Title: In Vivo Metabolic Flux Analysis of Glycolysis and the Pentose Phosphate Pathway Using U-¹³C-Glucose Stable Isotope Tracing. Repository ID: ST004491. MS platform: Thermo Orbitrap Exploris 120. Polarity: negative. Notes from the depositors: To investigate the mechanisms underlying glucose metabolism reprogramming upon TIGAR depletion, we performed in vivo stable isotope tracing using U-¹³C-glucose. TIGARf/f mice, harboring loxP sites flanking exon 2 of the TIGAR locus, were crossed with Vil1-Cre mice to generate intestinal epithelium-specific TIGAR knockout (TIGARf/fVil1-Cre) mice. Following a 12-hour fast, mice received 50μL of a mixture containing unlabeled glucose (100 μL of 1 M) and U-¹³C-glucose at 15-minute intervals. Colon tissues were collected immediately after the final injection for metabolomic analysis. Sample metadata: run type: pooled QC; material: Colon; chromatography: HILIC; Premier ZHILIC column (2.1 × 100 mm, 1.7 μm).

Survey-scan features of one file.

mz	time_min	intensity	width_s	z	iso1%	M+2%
208.845	3.38	2.8e5	2	-	-	-
150.887	3.38	2.7e5	3	-	-	-
152.884	3.38	2.6e5	3	-	-	-
143.868	3.38	2.4e5	3	-	-	-
236.105	3.38	2.3e5	3	-	-	-
286.772	3.38	2.3e5	3	-	-	-
266.804	3.38	2.3e5	3	-	-	-
226.012	3.38	2.2e5	3	-	-	-
174.829	3.38	2.2e5	4	-	-	-
282.778	3.38	1.9e5	3	-	-	-
221.066	3.38	1.9e5	3	-	-	-
145.865	3.38	1.9e5	2	-	-	-
193.854	3.38	1.8e5	3	-	-	-
212.839	3.38	1.7e5	3	-	-	-
255.837	3.38	1.3e5	6	-	-	-
174.839	3.38	1.3e5	4	-	-	-
209.949	3.38	8.8e5	2	1	12	-
144.866	3.38	5.1e5	3	-	-	-
168.836	3.38	3.8e5	2	-	-	-
177.903	3.39	4.5e5	3	-	-	-
146.863	3.39	3.5e5	3	-	-	-
190.859	3.39	3.3e5	2	-	-	-
192.856	3.39	2.1e5	2	-	-	-
216.880	3.39	1.3e5	2	-	-	-
302.073	3.39	1.3e5	3	-	-	-
217.003	3.41	8.1e5	6	1	8	-
119.947	3.41	7.3e5	3	-	-	-
146.966	3.41	6.7e5	2	-	-	-
121.944	3.41	2.4e5	3	-	-	-
201.025	3.42	3.8e5	8	-	-	-
116.972	3.42	4.0e5	1	-	-	-
234.976	3.42	3.9e5	25	-	-	-
135.921	3.42	2.1e5	2	-	-	-
143.991	3.42	1.5e5	2	-	-	-
162.940	3.42	1.4e5	2	-	-	-
85.004	3.43	5.7e5	11	-	-	-
132.946	3.43	5.5e5	6	-	-	-
154.947	3.43	3.6e5	2	-	-	-
172.958	3.43	2.8e5	3	-	-	-
112.986	3.43	2.7e5	3	-	-	-
196.994	3.43	1.6e5	2	-	-	-
185.022	3.44	1.4e6	2	1	5	-
221.031	3.44	1.0e6	1	-	-	-
235.973	3.44	5.7e5	4	1	4	-
208.119	3.44	4.2e5	1	-	-	-
159.965	3.44	3.6e5	3	-	-	-
119.017	3.44	3.3e5	2	-	-	-
113.024	3.44	1.9e5	3	-	-	-
134.944	3.44	1.8e5	6	-	-	-
187.072	3.44	1.5e5	1	-	-	-
223.028	3.44	1.5e5	6	-	-	-
256.059	3.44	1.5e5	2	-	-	-
768.814	3.44	1.5e5	2	-	-	-
419.064	3.44	1.4e5	1	-	-	-
236.971	3.45	1.5e5	25	-	-	-
110.985	3.45	1.3e5	2	-	-	-
114.056	3.46	2.2e5	10	-	-	-
632.900	3.46	1.8e5	8	-	-	-
785.791	3.46	1.7e5	8	-	-	-
534.923	3.46	1.6e5	8	-	-	-
337.974	3.46	1.5e5	2	-	-	-
328.900	3.46	4.2e5	6	-	-	-
826.856	3.46	2.4e5	7	-	-	-
818.785	3.46	2.0e5	7	-	-	-
624.829	3.46	1.7e5	4	-	-	-
924.833	3.46	1.3e5	2	-	-	-
508.886	3.46	1.3e5	2	-	-	-
532.925	3.47	4.5e5	8	-	-	-
428.875	3.47	2.0e5	6	-	-	-
93.648	3.47	1.9e5	2	-	-	-
720.808	3.47	1.7e5	7	-	-	-
410.909	3.47	1.5e5	7	-	-	-
916.761	3.47	1.4e5	6	-	-	-
687.814	3.47	1.4e5	11	-	-	-
784.788	3.48	8.1e5	9	-	-	-
884.763	3.48	4.9e5	8	-	-	-
121.016	3.48	3.7e5	2	-	-	-
506.888	3.48	3.6e5	11	-	-	-
135.042	3.48	3.5e5	3	-	-	-
161.022	3.48	3.4e5	3	-	-	-
118.016	3.48	2.8e5	2	-	-	-
590.832	3.48	2.8e5	12	-	-	-
722.806	3.48	2.5e5	2	-	-	-
622.831	3.48	2.1e5	6	-	-	-
490.857	3.48	2.0e5	14	-	-	-
330.898	3.48	1.8e5	5	-	-	-
526.852	3.48	1.7e5	6	-	-	-
109.016	3.48	1.5e5	2	-	-	-
529.905	3.48	1.4e5	4	-	-	-
396.979	3.48	1.4e5	5	-	-	-
746.807	3.48	1.3e5	3	-	-	-
454.918	3.48	1.3e6	3	1	11	-
552.896	3.48	1.1e6	4	1	16	-
846.827	3.48	1.1e6	4	1	24	22
71.876	3.48	1.0e6	3	-	-	-
356.940	3.48	8.7e5	4	-	-	-
944.803	3.48	6.9e5	3	1	22	27
145.027	3.48	5.5e5	2	-	-	-
82.762	3.48	5.2e5	4	-	-	-
160.038	3.48	4.4e5	3	-	-	-
